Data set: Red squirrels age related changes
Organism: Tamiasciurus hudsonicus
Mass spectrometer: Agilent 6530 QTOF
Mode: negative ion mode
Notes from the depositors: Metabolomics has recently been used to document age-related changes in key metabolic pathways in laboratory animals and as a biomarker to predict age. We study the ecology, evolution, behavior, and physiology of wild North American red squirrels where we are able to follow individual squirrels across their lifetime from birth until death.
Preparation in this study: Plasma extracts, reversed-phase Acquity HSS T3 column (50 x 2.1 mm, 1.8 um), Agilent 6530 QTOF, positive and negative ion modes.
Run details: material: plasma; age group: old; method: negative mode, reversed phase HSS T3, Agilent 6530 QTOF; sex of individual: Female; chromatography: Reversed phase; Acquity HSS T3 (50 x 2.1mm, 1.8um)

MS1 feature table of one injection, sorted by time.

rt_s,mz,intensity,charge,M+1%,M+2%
1430,695.510,2.9e3,1,51,-
1430,685.479,2.7e3,1,46,52
1430,799.542,1.4e3,-,-,-
1430,148.930,1.2e3,-,-,-
1431,744.551,1.7e3,-,-,-
1432,876.555,4.2e3,1,56,43
1432,801.538,6.2e3,1,49,16
1432,723.521,6.1e3,1,40,45
1432,954.565,5.7e3,1,60,21
1432,944.544,1.4e3,1,66,54
1433,763.559,3.4e3,1,45,-
1433,859.527,2.1e3,-,-,-
1433,791.513,1.7e3,-,-,-
1433,937.523,1.3e3,-,-,-
1433,931.515,1.3e3,-,-,-
1434,363.326,1.4e3,1,40,-
1434,134.892,4.2e3,-,-,-
1434,134.865,2.9e3,-,-,-
1434,159.946,1.9e3,-,-,-
1434,153.868,1.6e3,-,-,-
1435,165.895,2.7e3,-,-,-
1435,128.949,2.4e3,-,-,-
1435,348.945,2.3e3,-,-,-
1435,98.939,2.2e3,-,-,-
1435,606.487,2.0e3,1,38,45
1435,848.574,1.4e3,-,-,-
1435,118.925,1.3e3,-,-,-
1435,293.179,6.5e3,1,17,-
1435,669.487,2.5e3,1,43,44
1435,661.441,2.0e3,1,54,20
1435,201.889,1.8e3,-,-,-
1435,242.946,1.5e3,-,-,-
1435,215.033,1.5e3,-,-,-
1435,164.920,1.5e3,-,-,-
1436,163.898,6.6e3,-,-,-
1436,798.540,3.0e3,-,-,-
1436,860.558,3.0e3,-,-,-
1436,132.868,2.8e3,-,-,-
1436,755.407,2.7e3,1,43,-
1436,938.574,2.6e3,1,54,-
1436,180.972,2.0e3,-,-,-
1436,679.514,1.6e3,1,56,-
1436,242.943,1.6e3,-,-,-
1436,351.185,1.5e3,-,-,-
1436,857.521,7.0e3,-,-,-
1436,119.908,5.5e3,1,16,-
1436,248.961,4.0e3,-,-,-
1436,160.842,2.3e3,-,-,-
1437,205.840,2.5e3,-,-,-
1437,565.370,3.3e3,1,34,40
1437,764.509,3.1e3,1,49,-
1437,110.976,2.4e3,-,-,-
1437,848.557,2.0e3,1,61,-
1437,376.926,1.7e3,1,33,58
1437,766.520,1.5e3,1,59,-
1438,842.524,3.6e3,1,48,-
1438,207.837,2.2e3,-,-,-
1438,102.948,2.0e3,-,-,-
1438,121.905,1.9e3,-,-,-
1438,162.839,1.8e3,-,-,-
1438,910.521,1.7e3,-,-,-
1438,363.947,1.5e3,-,-,-
1438,348.947,2.7e3,-,-,-
1439,174.956,4.5e3,-,-,-
1439,812.548,1.7e3,-,-,-
1439,786.549,1.4e3,1,69,-
1440,759.562,1.4e3,1,66,-
1440,892.533,5.1e3,1,53,-
1440,136.892,2.4e3,-,-,-
1440,960.521,2.1e3,1,63,-
1440,882.510,1.7e3,-,-,-
1441,814.519,3.9e3,1,53,49
1441,352.917,1.9e3,-,-,-
1441,954.534,1.3e3,1,60,-
1441,428.187,1.7e3,-,-,-
1441,481.329,1.6e3,1,40,47
1442,207.923,2.9e3,-,-,-
1442,134.866,2.3e3,-,-,-
1442,746.539,1.7e3,-,-,-
1442,846.587,7.6e3,1,53,-
1442,383.354,1.9e3,-,-,-
1442,164.925,1.4e3,-,-,-
1442,221.904,1.3e3,-,-,-
1443,914.579,1.5e3,-,-,-
1443,936.524,2.7e3,1,52,-
1443,762.531,2.2e3,1,56,-
1443,859.529,2.1e3,1,75,-
1444,868.536,7.5e3,1,47,-
1444,790.520,6.4e3,1,48,46
1445,820.567,1.9e3,1,47,-
1445,808.534,1.4e3,-,-,-
1445,742.541,2.3e3,1,51,-
1445,580.494,2.1e3,-,-,-
1446,758.544,1.4e3,1,68,-
1446,720.518,8.0e3,1,39,13
1447,507.274,3.6e3,1,30,14
1447,687.543,2.5e3,1,42,-
1447,895.507,1.3e3,-,-,-
1447,653.583,3.4e3,1,49,-
1447,643.557,2.2e3,1,46,39
1447,822.565,1.6e3,1,52,-
1447,610.504,1.4e3,1,48,-
1448,883.542,5.5e3,1,49,-
1448,868.556,5.0e3,1,52,-
1448,805.528,4.5e3,1,49,45
1448,874.558,4.3e3,1,55,19
1448,877.528,2.5e3,1,54,-
1448,643.551,1.7e3,1,61,52
1448,773.542,1.5e3,-,-,-
1448,873.521,1.8e3,-,-,-
1448,951.528,1.7e3,1,68,-
1448,945.513,1.5e3,1,52,-
1448,772.551,1.5e3,-,-,-
1449,590.491,4.3e3,1,37,43
1449,348.950,1.8e3,-,-,-
1449,880.532,1.7e3,-,-,-
1450,163.898,3.4e3,-,-,-
1450,908.521,2.8e3,1,45,62
1450,119.908,2.6e3,-,-,-
1450,750.536,3.7e3,1,39,15
1450,986.535,3.3e3,1,60,-
1450,936.520,1.5e3,1,51,-
1450,293.179,1.4e3,-,-,-
1450,661.440,1.3e3,-,-,-
1450,980.516,1.3e3,1,50,-
1450,171.945,1.3e3,-,-,-
1451,856.534,3.8e3,-,-,-
1451,102.953,1.4e3,-,-,-
1451,376.927,1.3e3,-,-,-
1451,778.518,3.4e3,1,54,48
1451,598.506,2.6e3,1,44,-
1451,595.380,1.6e3,-,-,-
1452,459.348,1.7e3,1,28,-
1452,762.510,6.1e3,1,50,18
1452,568.495,4.0e3,1,36,12
1452,512.281,2.7e3,1,51,-
1453,407.314,6.6e3,1,24,-
1453,468.255,4.5e3,1,43,-
1453,134.867,2.6e3,-,-,-
1453,982.747,2.4e3,1,53,21
1453,791.529,2.6e3,-,-,-
1453,712.495,1.7e3,1,44,-
1454,803.552,1.3e3,1,39,-
1454,722.667,5.0e3,1,50,-
1455,868.536,3.8e3,1,53,-
1455,956.521,1.9e3,1,51,-
1455,766.539,1.9e3,-,-,-
1455,962.536,4.1e3,1,55,-
1455,884.523,3.2e3,-,-,-
1456,841.567,2.8e3,1,49,-
1456,763.547,2.4e3,-,-,-
1456,952.511,1.3e3,1,86,-
1456,712.637,2.8e3,1,44,44
1456,348.948,1.9e3,-,-,-
1456,134.891,1.8e3,-,-,-
1457,144.923,6.7e3,-,-,-
1457,538.298,4.5e3,1,40,-
1457,163.898,3.9e3,-,-,-
1457,362.946,3.5e3,1,37,-
1457,838.562,3.3e3,1,43,-
1457,119.908,3.2e3,-,-,-
1457,494.272,1.7e3,-,-,-
1457,839.562,1.5e3,-,-,-
1457,433.329,1.5e3,1,24,-
1457,738.620,1.3e3,-,-,-
1457,487.305,1.2e3,-,-,-
1458,844.537,6.9e3,1,45,-
1458,912.521,2.5e3,1,53,24
1458,766.521,6.7e3,1,44,41
1458,165.894,1.5e3,-,-,-
1458,846.555,1.4e3,-,-,-
1458,207.924,1.3e3,-,-,-
1459,804.535,2.0e3,1,61,59
1459,817.559,5.6e3,-,-,-
1459,739.551,4.1e3,1,55,44
1459,835.529,2.0e3,-,-,-
1459,807.541,1.4e3,-,-,-
1460,882.549,2.6e3,1,64,-
1461,376.926,1.4e3,-,-,-
1461,986.535,3.1e3,1,65,-
1461,908.520,2.3e3,1,65,62
1461,698.912,1.8e3,1,18,-
1461,980.513,1.6e3,-,-,-
1462,748.552,1.7e3,-,-,-
1462,218.954,2.9e3,-,-,-
1462,876.574,2.8e3,1,53,28
1463,884.523,2.6e3,-,-,-
1464,912.510,1.5e3,1,68,-
1464,147.927,1.3e3,-,-,-
1464,103.937,1.3e3,-,-,-
1466,708.499,1.6e3,-,-,-
1466,773.537,1.7e3,-,-,-
1468,102.934,1.5e3,-,-,-
1469,835.535,1.5e3,-,-,-
1469,619.426,1.3e3,1,45,-
1469,305.181,1.3e3,-,-,-
1469,609.397,1.5e3,1,37,-
1470,722.514,4.9e3,1,52,-
1470,772.591,3.5e3,-,-,-
1470,696.499,2.3e3,1,46,20
